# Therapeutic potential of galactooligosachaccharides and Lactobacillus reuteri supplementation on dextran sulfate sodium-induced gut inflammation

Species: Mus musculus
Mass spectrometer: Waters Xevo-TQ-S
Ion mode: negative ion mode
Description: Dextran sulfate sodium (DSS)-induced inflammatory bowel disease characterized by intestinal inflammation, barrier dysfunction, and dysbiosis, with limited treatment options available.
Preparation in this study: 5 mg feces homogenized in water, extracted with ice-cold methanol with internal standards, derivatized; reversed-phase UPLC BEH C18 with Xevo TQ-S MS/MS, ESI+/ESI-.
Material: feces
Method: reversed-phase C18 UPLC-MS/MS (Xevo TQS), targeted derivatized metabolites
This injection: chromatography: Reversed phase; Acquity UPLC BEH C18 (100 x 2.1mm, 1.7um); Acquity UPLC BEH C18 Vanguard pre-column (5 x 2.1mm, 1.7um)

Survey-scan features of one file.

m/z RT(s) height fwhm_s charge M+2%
443.100 421 3.3e4 1 - -
596.110 428 3.2e3 1 - -
447.100 431 3.8e5 3 - -
443.100 432 8.9e5 3 - -
443.100 437 1.8e4 1 - -
443.100 439 1.2e4 2 - -
447.100 440 9.5e2 1 - -
514.100 450 2.0e4 1 - -
600.100 450 3.5e5 3 - -
447.100 451 3.4e3 2 - -
596.110 451 2.5e5 2 - -
514.100 457 2.4e5 3 - -
596.110 459 1.1e4 2 - -
514.100 461 1.3e4 1 - -
596.110 461 8.3e3 2 - -
443.100 462 2.3e3 2 - -
514.100 464 1.5e3 2 - -
596.110 467 1.2e4 2 - -
514.100 467 5.0e3 1 - -
443.100 474 2.3e3 1 - -
600.100 476 1.6e3 2 - -
596.120 480 9.1e3 1 - -
443.100 488 9.4e3 2 - -
443.100 489 9.0e3 1 - -
596.110 489 3.9e2 1 - -
